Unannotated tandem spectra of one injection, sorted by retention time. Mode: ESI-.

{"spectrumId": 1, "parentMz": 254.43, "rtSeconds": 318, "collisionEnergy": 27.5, "ms2": [[197.15, 6], [209.37, 3], [211.18, 4], [227.09, 3], [233.29, 8], [234.35, 25], [235.38, 11], [238.17, 44], [239.01, 6], [254.34, 100]]}

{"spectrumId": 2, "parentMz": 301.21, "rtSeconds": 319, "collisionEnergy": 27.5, "ms2": [[203.22, 5], [257.22, 100], [283.28, 3]]}

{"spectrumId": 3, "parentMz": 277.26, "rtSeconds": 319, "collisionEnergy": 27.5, "ms2": [[179.09, 4], [233.19, 100], [234.17, 16], [257.22, 3], [259.16, 25], [260.24, 3], [275.25, 5]]}

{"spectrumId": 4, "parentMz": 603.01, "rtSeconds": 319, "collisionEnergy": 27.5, "ms2": [[257.19, 35], [258.32, 10], [277.20, 78], [278.29, 11], [301.20, 100], [302.34, 20], [303.40, 4], [433.52, 3], [544.57, 6], [584.89, 6]]}

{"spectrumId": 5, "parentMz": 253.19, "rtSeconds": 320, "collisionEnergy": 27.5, "ms2": [[83.10, 1], [96.91, 1], [125.17, 1], [235.27, 26], [236.30, 2], [253.25, 100]]}

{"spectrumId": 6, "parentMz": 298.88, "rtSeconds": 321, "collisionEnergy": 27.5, "ms2": [[184.74, 14], [197.14, 10], [211.21, 13], [238.98, 7], [241.99, 11], [253.26, 100], [255.41, 13], [280.27, 22], [281.24, 73], [283.20, 19]]}

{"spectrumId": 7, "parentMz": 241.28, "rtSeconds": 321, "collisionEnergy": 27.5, "ms2": [[223.29, 7], [224.17, 1], [241.21, 100]]}

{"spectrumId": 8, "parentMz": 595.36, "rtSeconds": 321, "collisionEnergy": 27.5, "ms2": [[223.00, 4], [240.93, 41], [242.11, 2], [279.24, 100], [280.29, 17], [315.04, 47], [316.16, 3], [333.08, 2], [415.22, 68], [416.32, 13]]}

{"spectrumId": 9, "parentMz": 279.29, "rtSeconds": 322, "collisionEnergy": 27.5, "ms2": [[243.19, 4], [259.17, 3], [261.14, 100], [262.25, 17], [279.33, 3]]}

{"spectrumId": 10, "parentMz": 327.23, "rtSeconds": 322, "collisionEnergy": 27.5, "ms2": [[191.24, 9], [229.26, 3], [283.23, 100]]}

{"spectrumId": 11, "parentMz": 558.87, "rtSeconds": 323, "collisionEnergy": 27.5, "ms2": [[427.31, 100], [428.47, 7]]}

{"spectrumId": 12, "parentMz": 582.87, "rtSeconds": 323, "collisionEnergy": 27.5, "ms2": [[279.18, 100], [280.15, 12]]}

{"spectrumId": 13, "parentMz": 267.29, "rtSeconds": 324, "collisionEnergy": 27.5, "ms2": [[95.28, 1], [98.81, 2], [149.02, 3], [231.67, 2], [248.24, 4], [249.33, 63], [250.22, 5], [252.15, 2], [267.32, 100]]}

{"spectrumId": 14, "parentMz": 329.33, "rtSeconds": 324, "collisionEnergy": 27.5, "ms2": [[231.25, 7], [251.32, 3], [285.27, 100], [286.36, 15], [311.24, 4]]}

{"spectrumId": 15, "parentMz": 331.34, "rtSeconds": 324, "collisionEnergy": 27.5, "ms2": [[232.24, 8], [252.24, 3], [285.40, 10], [286.33, 100], [287.33, 11], [313.23, 89], [314.27, 20], [331.38, 4]]}

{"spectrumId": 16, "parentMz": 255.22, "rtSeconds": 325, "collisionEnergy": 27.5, "ms2": [[237.23, 11], [238.14, 1], [255.23, 100]]}

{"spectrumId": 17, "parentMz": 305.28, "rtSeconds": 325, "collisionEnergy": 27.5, "ms2": [[207.29, 7], [233.25, 2], [261.23, 100], [262.27, 3], [285.28, 6], [287.18, 34], [288.17, 4], [303.22, 6]]}

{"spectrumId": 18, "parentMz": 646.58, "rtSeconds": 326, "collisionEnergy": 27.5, "ms2": [[263.28, 20], [364.44, 33], [365.45, 56], [390.45, 100], [391.50, 24], [406.42, 18], [614.69, 33], [615.91, 20], [616.69, 70], [617.71, 28]]}

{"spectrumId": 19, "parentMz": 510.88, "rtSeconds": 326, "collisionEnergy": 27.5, "ms2": [[227.18, 28], [266.29, 26], [281.36, 100], [282.39, 47], [283.30, 66], [390.38, 31], [423.30, 51], [455.34, 42], [467.61, 46], [494.33, 28]]}

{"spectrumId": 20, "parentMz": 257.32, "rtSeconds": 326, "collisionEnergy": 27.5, "ms2": [[238.11, 100], [257.31, 46]]}

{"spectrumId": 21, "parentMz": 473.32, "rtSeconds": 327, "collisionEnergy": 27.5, "ms2": [[205.07, 71], [206.13, 11], [267.12, 19], [416.21, 4], [443.27, 15], [444.34, 4], [457.26, 81], [458.34, 58], [459.45, 11], [473.32, 100]]}

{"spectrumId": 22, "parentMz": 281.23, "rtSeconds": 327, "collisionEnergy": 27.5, "ms2": [[83.06, 4], [97.06, 8], [169.14, 4], [169.95, 4], [184.39, 4], [245.46, 4], [256.16, 3], [263.14, 100], [264.22, 22], [281.24, 77]]}

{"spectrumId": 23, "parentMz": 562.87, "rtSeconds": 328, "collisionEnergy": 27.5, "ms2": [[297.44, 10], [325.63, 14], [399.65, 8], [428.51, 31], [429.40, 100], [430.38, 73], [431.52, 18], [518.71, 9], [532.41, 22], [534.54, 15]]}

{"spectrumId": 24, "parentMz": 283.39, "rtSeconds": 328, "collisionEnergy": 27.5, "ms2": [[97.11, 3], [218.25, 6], [222.31, 4], [264.26, 100], [265.40, 4], [283.28, 12]]}

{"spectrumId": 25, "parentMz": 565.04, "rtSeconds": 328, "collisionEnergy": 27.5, "ms2": [[281.17, 100], [282.23, 21]]}

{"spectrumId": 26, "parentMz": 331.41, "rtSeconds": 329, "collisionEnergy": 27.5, "ms2": [[233.21, 2], [287.30, 14], [288.36, 3], [313.30, 100], [314.35, 22], [331.32, 4]]}

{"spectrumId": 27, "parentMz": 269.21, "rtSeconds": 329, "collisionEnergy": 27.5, "ms2": [[127.13, 1], [251.16, 30], [252.34, 10], [269.20, 100]]}

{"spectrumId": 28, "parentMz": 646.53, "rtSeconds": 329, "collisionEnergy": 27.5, "ms2": [[263.23, 22], [364.42, 35], [365.43, 60], [390.40, 100], [391.40, 22], [406.43, 20], [614.68, 30], [615.83, 18], [616.65, 85], [617.63, 30]]}

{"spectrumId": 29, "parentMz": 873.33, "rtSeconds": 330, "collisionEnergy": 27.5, "ms2": [[726.61, 100], [741.62, 74], [752.54, 13], [797.69, 2], [811.75, 9]]}

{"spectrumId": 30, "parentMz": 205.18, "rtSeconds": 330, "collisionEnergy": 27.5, "ms2": [[189.22, 4], [190.21, 1], [205.13, 100]]}

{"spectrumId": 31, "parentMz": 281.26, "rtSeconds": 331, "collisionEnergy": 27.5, "ms2": [[237.00, 5], [253.53, 2], [263.18, 100], [264.25, 17], [281.25, 19]]}

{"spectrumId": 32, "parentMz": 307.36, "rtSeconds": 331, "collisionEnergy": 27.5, "ms2": [[271.37, 4], [287.22, 5], [289.21, 100], [290.35, 16], [307.37, 3]]}

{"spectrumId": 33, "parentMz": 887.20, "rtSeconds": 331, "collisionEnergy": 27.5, "ms2": [[739.58, 22], [764.87, 25], [765.57, 76], [766.67, 19], [809.49, 11], [823.82, 22], [824.57, 100], [825.85, 54], [826.64, 40], [827.54, 13]]}

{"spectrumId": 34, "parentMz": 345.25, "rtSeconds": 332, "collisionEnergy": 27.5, "ms2": [[313.28, 100], [314.31, 13], [327.19, 3], [331.28, 4]]}

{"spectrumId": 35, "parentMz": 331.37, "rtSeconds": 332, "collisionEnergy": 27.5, "ms2": [[313.24, 100], [314.35, 24], [331.24, 5]]}

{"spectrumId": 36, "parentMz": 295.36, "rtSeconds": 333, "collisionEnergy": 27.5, "ms2": [[97.20, 9], [188.88, 7], [236.17, 9], [237.14, 10], [239.33, 8], [267.11, 9], [277.31, 100], [278.30, 15], [282.15, 11], [295.26, 66]]}

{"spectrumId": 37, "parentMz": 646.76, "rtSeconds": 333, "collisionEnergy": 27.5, "ms2": [[263.30, 22], [364.38, 33], [365.41, 53], [366.36, 15], [390.45, 100], [391.44, 20], [406.42, 18], [614.64, 24], [616.71, 75], [617.64, 33]]}

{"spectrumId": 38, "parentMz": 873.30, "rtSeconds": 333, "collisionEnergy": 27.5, "ms2": [[726.63, 100], [741.64, 41], [752.66, 13], [797.68, 3], [811.70, 7]]}

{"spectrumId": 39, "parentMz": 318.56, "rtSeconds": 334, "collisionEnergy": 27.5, "ms2": [[152.99, 2], [285.25, 3], [297.55, 7], [298.46, 100], [299.62, 5], [318.54, 3]]}

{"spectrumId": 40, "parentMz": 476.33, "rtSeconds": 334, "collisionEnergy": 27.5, "ms2": [[279.27, 100], [280.31, 3]]}

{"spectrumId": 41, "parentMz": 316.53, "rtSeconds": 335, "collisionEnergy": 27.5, "ms2": [[284.10, 5], [297.49, 100], [298.69, 19]]}

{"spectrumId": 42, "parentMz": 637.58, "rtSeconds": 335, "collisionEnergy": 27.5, "ms2": [[317.48, 27], [318.61, 23], [375.45, 10], [379.39, 14], [418.37, 47], [505.34, 100], [580.51, 16], [604.38, 13], [606.50, 14], [637.47, 11]]}

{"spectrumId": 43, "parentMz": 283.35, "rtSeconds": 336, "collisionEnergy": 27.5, "ms2": [[211.12, 1], [264.70, 2], [265.34, 62], [266.22, 9], [283.27, 100]]}

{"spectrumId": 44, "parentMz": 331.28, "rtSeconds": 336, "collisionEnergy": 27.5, "ms2": [[313.30, 100], [314.28, 22], [331.28, 4]]}

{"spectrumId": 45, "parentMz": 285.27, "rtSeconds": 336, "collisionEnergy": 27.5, "ms2": [[190.10, 10], [266.21, 100], [267.21, 14], [285.42, 24]]}

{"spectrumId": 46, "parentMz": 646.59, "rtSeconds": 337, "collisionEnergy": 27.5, "ms2": [[263.21, 23], [364.36, 31], [365.37, 56], [390.35, 100], [391.37, 22], [406.42, 19], [614.66, 32], [615.90, 18], [616.73, 79], [617.68, 28]]}

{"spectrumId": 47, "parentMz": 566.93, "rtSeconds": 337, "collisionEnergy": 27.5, "ms2": [[313.36, 33], [329.46, 39], [433.30, 48], [477.27, 67], [505.72, 40], [521.41, 71], [522.59, 56], [547.40, 79], [548.48, 100], [549.48, 72]]}

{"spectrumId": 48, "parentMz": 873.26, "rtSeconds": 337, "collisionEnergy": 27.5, "ms2": [[726.61, 97], [741.70, 100], [752.66, 15], [753.66, 3], [797.61, 3], [811.63, 8], [812.70, 3], [813.72, 2]]}

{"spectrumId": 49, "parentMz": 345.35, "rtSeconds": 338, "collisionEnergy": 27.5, "ms2": [[313.30, 100], [314.29, 22], [327.25, 2], [331.26, 5]]}

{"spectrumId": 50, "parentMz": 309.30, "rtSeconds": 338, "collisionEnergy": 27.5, "ms2": [[154.98, 7], [169.08, 10], [183.04, 6], [236.23, 5], [264.46, 8], [281.08, 5], [290.31, 6], [291.30, 100], [292.17, 29], [309.37, 17]]}

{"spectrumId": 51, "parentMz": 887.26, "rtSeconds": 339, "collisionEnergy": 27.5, "ms2": [[739.44, 58], [765.40, 100], [766.43, 20], [809.60, 22], [823.65, 17], [824.65, 100], [825.90, 48], [826.68, 60], [827.61, 15], [835.00, 10]]}

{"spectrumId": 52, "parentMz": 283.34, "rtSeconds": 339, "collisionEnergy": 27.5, "ms2": [[162.89, 5], [174.07, 6], [238.27, 6], [239.06, 7], [250.20, 3], [253.35, 11], [255.12, 5], [265.12, 77], [266.44, 9], [283.24, 100]]}

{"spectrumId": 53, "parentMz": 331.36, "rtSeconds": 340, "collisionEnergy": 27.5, "ms2": [[313.38, 100], [314.33, 14], [331.30, 3]]}

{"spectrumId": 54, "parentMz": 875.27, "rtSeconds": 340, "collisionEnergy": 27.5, "ms2": [[726.63, 100], [727.69, 37], [741.74, 21], [742.71, 12], [743.67, 5], [752.67, 11], [753.62, 7], [811.66, 4], [812.62, 3]]}

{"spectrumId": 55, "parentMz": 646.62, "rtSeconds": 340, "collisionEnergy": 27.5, "ms2": [[263.25, 20], [364.42, 32], [365.39, 53], [390.47, 100], [391.43, 23], [406.41, 20], [614.61, 35], [616.71, 71], [617.67, 31], [627.63, 17]]}

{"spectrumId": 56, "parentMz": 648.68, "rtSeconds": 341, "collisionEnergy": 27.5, "ms2": [[364.42, 24], [365.39, 62], [366.40, 40], [390.40, 57], [391.37, 86], [599.62, 18], [615.65, 40], [616.87, 28], [617.67, 100], [618.67, 22]]}

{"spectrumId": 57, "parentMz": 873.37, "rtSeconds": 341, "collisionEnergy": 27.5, "ms2": [[726.64, 100], [741.70, 55], [752.69, 13], [811.71, 8], [812.67, 3]]}

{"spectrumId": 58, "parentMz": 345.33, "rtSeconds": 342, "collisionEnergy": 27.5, "ms2": [[313.20, 100], [314.27, 18], [331.25, 4]]}

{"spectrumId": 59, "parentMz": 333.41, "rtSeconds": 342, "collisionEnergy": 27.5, "ms2": [[314.34, 100], [315.27, 16]]}

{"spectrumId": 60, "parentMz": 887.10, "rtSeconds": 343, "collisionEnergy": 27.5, "ms2": [[739.55, 35], [764.75, 27], [765.56, 97], [766.39, 15], [809.57, 12], [823.61, 21], [824.50, 100], [825.68, 66], [826.63, 85], [827.63, 31]]}

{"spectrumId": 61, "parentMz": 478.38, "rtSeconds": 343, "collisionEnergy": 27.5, "ms2": [[281.22, 100], [282.31, 10]]}

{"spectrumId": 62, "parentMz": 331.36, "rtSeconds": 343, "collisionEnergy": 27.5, "ms2": [[313.26, 100], [314.30, 21], [331.27, 5]]}

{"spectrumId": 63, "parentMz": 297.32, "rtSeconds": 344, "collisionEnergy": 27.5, "ms2": [[135.07, 9], [168.98, 8], [170.85, 7], [182.96, 27], [265.17, 17], [279.35, 100], [280.29, 20], [281.06, 20], [294.49, 12], [297.30, 53]]}

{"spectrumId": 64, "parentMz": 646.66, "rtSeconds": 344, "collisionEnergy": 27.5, "ms2": [[263.22, 21], [347.39, 17], [364.40, 38], [365.38, 56], [390.39, 100], [391.37, 25], [406.42, 19], [614.60, 33], [616.67, 88], [617.71, 37]]}

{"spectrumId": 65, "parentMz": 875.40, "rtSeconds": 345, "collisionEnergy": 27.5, "ms2": [[726.64, 100], [727.59, 46], [741.65, 30], [742.63, 17], [743.75, 8], [752.61, 13], [753.54, 9], [797.71, 3], [811.68, 4], [812.80, 3]]}

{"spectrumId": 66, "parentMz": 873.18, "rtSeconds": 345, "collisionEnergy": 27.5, "ms2": [[726.63, 15], [741.64, 100], [797.62, 2], [811.80, 4], [812.64, 5]]}

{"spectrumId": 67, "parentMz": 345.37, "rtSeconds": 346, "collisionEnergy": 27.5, "ms2": [[313.34, 100], [314.30, 15], [331.25, 4]]}

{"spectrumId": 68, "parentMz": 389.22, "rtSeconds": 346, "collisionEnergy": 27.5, "ms2": [[271.32, 3], [297.19, 100], [315.17, 81]]}

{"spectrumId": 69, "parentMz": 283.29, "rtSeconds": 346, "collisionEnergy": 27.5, "ms2": [[83.01, 14], [134.99, 16], [158.97, 11], [173.32, 10], [174.01, 71], [187.13, 28], [189.16, 12], [199.09, 30], [265.21, 100], [266.11, 24]]}

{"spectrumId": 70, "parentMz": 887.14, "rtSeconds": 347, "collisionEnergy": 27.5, "ms2": [[739.59, 26], [764.61, 34], [765.56, 84], [766.57, 23], [809.38, 11], [823.53, 31], [824.61, 100], [825.71, 61], [826.52, 66], [827.48, 22]]}

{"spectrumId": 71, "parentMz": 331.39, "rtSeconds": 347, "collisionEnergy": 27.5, "ms2": [[313.38, 100], [314.29, 13], [331.36, 3]]}

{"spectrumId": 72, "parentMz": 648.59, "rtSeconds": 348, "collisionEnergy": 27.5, "ms2": [[263.23, 25], [364.45, 37], [365.39, 70], [366.34, 22], [390.44, 100], [391.41, 37], [406.43, 22], [614.63, 26], [616.75, 83], [617.65, 45]]}

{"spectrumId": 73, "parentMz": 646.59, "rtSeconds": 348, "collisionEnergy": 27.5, "ms2": [[263.20, 21], [364.42, 29], [365.41, 52], [390.45, 100], [391.42, 17], [406.41, 16], [614.71, 32], [615.77, 14], [616.70, 68], [617.69, 28]]}

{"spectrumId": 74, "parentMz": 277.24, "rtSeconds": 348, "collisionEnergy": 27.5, "ms2": [[179.18, 5], [191.26, 2], [205.30, 4], [233.13, 100], [257.30, 4], [259.19, 34], [260.31, 3], [275.31, 3]]}

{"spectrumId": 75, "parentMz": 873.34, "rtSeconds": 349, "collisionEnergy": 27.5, "ms2": [[726.65, 100], [741.61, 95], [752.57, 14], [797.63, 2], [801.40, 2], [811.64, 10], [813.69, 2]]}

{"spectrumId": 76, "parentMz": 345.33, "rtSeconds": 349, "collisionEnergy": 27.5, "ms2": [[313.25, 100], [314.34, 15], [331.28, 4]]}

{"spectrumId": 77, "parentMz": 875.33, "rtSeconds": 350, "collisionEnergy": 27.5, "ms2": [[726.69, 100], [727.66, 44], [741.70, 24], [742.65, 14], [743.77, 8], [752.66, 14], [753.66, 8], [811.67, 3], [812.75, 2]]}

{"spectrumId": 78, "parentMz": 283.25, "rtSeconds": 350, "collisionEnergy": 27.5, "ms2": [[174.17, 4], [197.13, 5], [221.07, 6], [225.10, 4], [239.23, 5], [254.26, 4], [264.09, 8], [265.23, 83], [266.19, 13], [283.29, 100]]}

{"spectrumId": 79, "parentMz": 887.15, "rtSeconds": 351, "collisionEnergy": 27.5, "ms2": [[739.32, 43], [764.79, 15], [765.60, 100], [766.59, 14], [809.39, 16], [810.61, 9], [823.72, 16], [824.63, 87], [825.84, 53], [826.74, 37]]}

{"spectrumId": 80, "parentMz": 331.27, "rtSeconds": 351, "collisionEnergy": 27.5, "ms2": [[313.25, 100], [314.28, 24], [331.29, 4]]}

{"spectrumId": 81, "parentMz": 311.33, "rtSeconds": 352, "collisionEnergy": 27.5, "ms2": [[169.99, 6], [183.06, 49], [183.95, 4], [239.92, 6], [247.39, 7], [278.48, 6], [292.14, 7], [293.35, 100], [294.48, 18], [311.31, 41]]}

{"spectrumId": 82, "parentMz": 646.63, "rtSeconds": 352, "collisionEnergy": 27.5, "ms2": [[263.19, 17], [364.54, 40], [365.41, 54], [390.46, 100], [391.43, 26], [406.40, 19], [614.62, 32], [616.74, 81], [617.80, 36], [627.69, 16]]}

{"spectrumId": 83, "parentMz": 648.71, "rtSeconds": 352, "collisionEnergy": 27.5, "ms2": [[263.27, 17], [364.40, 20], [365.46, 56], [366.44, 41], [390.41, 55], [391.49, 71], [615.60, 34], [616.64, 25], [617.69, 100], [618.75, 20]]}

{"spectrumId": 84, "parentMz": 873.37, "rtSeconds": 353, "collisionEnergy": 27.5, "ms2": [[726.59, 100], [741.11, 5], [741.71, 83], [752.60, 15], [811.66, 8], [812.66, 3]]}

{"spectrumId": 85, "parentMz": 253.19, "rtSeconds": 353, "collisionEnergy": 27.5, "ms2": [[97.02, 1], [110.80, 2], [192.18, 1], [194.03, 1], [209.08, 2], [216.89, 2], [225.16, 1], [235.17, 20], [236.45, 2], [253.30, 100]]}

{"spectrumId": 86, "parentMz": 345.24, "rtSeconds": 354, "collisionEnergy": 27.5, "ms2": [[313.35, 100], [314.29, 12], [331.27, 4]]}

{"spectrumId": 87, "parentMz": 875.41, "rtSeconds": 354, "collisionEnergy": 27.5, "ms2": [[726.68, 100], [727.66, 50], [728.65, 3], [741.73, 32], [742.67, 21], [743.61, 9], [752.67, 12], [753.62, 8], [811.73, 5], [812.63, 3]]}

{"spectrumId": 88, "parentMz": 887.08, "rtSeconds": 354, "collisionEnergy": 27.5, "ms2": [[739.58, 33], [764.70, 35], [765.56, 89], [766.65, 25], [823.11, 16], [823.96, 38], [824.64, 100], [825.74, 46], [826.64, 51], [836.44, 17]]}

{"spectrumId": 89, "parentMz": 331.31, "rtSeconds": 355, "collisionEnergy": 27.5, "ms2": [[313.30, 100], [314.25, 22], [331.25, 4]]}

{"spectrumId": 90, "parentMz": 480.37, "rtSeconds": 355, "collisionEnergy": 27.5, "ms2": [[409.27, 100], [421.39, 2], [423.48, 9], [424.32, 58], [425.37, 6], [437.35, 3]]}

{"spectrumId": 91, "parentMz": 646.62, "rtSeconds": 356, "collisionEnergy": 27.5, "ms2": [[263.30, 23], [364.42, 35], [365.45, 68], [390.45, 100], [391.45, 27], [406.39, 22], [614.60, 35], [616.70, 89], [617.65, 35], [627.66, 15]]}

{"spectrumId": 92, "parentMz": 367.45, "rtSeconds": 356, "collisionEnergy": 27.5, "ms2": [[293.41, 9], [310.22, 41], [311.17, 8], [323.27, 6], [325.02, 7], [349.24, 100], [350.28, 15], [351.19, 25], [352.30, 17], [353.28, 21]]}

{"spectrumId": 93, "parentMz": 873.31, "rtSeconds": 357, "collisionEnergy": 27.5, "ms2": [[726.75, 24], [741.70, 100], [752.73, 3], [811.65, 5], [812.52, 2]]}

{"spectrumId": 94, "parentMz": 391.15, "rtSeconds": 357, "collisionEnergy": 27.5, "ms2": [[299.20, 100], [317.17, 42]]}

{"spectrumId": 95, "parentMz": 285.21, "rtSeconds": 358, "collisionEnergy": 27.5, "ms2": [[83.04, 5], [123.02, 7], [159.07, 7], [161.12, 5], [173.98, 79], [189.08, 10], [201.16, 18], [265.25, 10], [267.19, 100], [268.28, 16]]}

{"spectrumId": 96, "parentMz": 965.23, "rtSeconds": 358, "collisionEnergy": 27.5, "ms2": [[743.27, 17], [877.26, 19], [893.30, 12], [911.20, 19], [924.89, 19], [925.75, 16], [935.33, 15], [947.15, 24], [956.21, 100], [957.12, 19]]}

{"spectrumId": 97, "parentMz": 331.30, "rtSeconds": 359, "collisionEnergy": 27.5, "ms2": [[313.32, 100], [314.30, 19], [331.30, 4]]}

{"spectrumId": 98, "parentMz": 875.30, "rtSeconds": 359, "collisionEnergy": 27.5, "ms2": [[726.58, 100], [727.66, 35], [741.71, 36], [742.73, 19], [743.73, 9], [752.64, 12], [753.62, 8], [797.80, 2], [811.77, 4], [812.76, 2]]}

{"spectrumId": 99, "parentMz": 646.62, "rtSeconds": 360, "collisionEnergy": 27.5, "ms2": [[263.22, 24], [364.40, 31], [365.39, 55], [390.44, 100], [391.40, 25], [406.39, 17], [614.65, 29], [616.72, 74], [617.74, 32], [627.61, 15]]}

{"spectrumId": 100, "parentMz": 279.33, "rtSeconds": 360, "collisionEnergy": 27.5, "ms2": [[243.25, 3], [259.33, 5], [261.20, 100], [262.30, 16], [279.32, 3]]}

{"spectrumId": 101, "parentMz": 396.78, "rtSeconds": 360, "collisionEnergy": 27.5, "ms2": [[279.22, 17], [339.24, 22], [351.37, 45], [352.19, 29], [365.20, 20], [366.06, 20], [367.27, 19], [368.65, 16], [369.31, 100], [377.51, 67]]}

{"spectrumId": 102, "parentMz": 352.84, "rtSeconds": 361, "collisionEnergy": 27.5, "ms2": [[235.32, 16], [294.87, 16], [320.14, 24], [323.36, 50], [325.47, 16], [335.14, 30], [336.32, 100], [337.32, 85], [347.31, 28], [351.28, 45]]}

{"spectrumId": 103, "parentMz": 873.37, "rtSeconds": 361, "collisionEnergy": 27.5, "ms2": [[726.61, 23], [741.67, 100], [752.60, 4], [797.74, 2], [811.72, 5], [812.80, 3]]}

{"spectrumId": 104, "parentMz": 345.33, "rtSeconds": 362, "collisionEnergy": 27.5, "ms2": [[313.30, 100], [314.30, 15], [331.30, 4]]}

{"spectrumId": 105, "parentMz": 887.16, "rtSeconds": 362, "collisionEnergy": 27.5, "ms2": [[738.93, 21], [739.69, 21], [764.80, 16], [765.59, 86], [766.61, 13], [809.50, 19], [824.56, 100], [825.69, 68], [826.69, 55], [827.64, 21]]}

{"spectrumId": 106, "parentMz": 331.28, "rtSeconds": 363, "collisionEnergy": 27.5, "ms2": [[313.28, 100], [314.29, 22], [331.29, 5]]}

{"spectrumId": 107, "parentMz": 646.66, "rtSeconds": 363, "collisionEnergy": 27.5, "ms2": [[263.15, 22], [364.42, 30], [365.37, 52], [390.39, 100], [391.41, 26], [406.37, 18], [614.71, 29], [616.67, 73], [617.70, 30], [627.58, 21]]}

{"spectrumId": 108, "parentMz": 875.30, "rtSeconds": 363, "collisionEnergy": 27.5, "ms2": [[726.65, 100], [727.70, 35], [741.63, 41], [742.70, 25], [743.66, 10], [752.62, 13], [753.68, 7], [811.73, 4], [812.82, 3]]}

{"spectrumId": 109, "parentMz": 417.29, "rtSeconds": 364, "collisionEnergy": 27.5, "ms2": [[325.25, 43], [343.26, 100]]}

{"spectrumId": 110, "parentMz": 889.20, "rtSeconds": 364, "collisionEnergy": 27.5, "ms2": [[726.59, 100], [727.70, 26], [740.57, 22], [741.55, 11], [752.61, 9], [766.54, 12], [767.65, 19], [825.75, 13], [826.74, 11], [827.66, 7]]}

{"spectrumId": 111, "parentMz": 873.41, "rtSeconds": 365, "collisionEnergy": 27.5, "ms2": [[726.62, 49], [741.65, 100], [742.78, 3], [752.60, 7], [811.66, 7], [812.64, 5], [813.71, 2]]}

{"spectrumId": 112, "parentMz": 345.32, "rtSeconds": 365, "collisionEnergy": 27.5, "ms2": [[313.35, 100], [314.35, 16], [331.33, 4]]}

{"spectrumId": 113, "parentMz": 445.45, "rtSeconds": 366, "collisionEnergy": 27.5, "ms2": [[190.98, 10], [295.27, 3], [313.27, 100], [314.28, 21], [331.33, 3], [415.35, 30], [416.30, 11], [427.33, 12], [428.41, 4]]}

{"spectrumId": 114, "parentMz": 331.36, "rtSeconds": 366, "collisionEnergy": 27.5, "ms2": [[313.31, 100], [314.30, 15], [331.34, 3]]}

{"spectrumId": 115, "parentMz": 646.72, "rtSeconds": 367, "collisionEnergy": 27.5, "ms2": [[263.20, 20], [364.40, 33], [365.42, 57], [390.42, 100], [391.46, 26], [614.66, 29], [616.70, 77], [617.73, 33], [627.57, 23], [628.63, 20]]}

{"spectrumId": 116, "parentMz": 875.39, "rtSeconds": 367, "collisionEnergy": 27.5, "ms2": [[726.66, 100], [727.64, 60], [728.68, 10], [741.75, 54], [742.65, 28], [743.70, 16], [752.66, 13], [753.59, 10], [811.65, 5], [812.76, 4]]}

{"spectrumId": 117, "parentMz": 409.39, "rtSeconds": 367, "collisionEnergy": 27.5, "ms2": [[335.23, 100], [336.26, 25], [349.28, 4], [352.34, 5], [391.29, 11], [392.25, 3], [394.26, 3]]}

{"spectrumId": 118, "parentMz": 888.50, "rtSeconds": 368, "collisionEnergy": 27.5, "ms2": [[726.63, 100], [739.48, 9], [740.63, 28], [752.66, 8], [765.51, 17], [766.55, 13], [767.62, 11], [824.61, 18], [825.67, 19], [826.66, 20]]}

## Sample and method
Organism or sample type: Rattus norvegicus
Mass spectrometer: Thermo Q Exactive Orbitrap
Preparation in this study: Brain hemisphere flash frozen in liquid nitrogen; reversed phase ACE Excel 2 C18-PFP column (100 x 2.1 mm, 2 um); Thermo Q Exactive Orbitrap, positive and negative modes.
Sample: material: brain tissue; method: negative mode, reversed phase C18-PFP; chromatography: Reversed phase; ACE Excel 2 C18-PFP (100 x 2.1mm, 2um)
Title: Cocaine administration and withdrawal
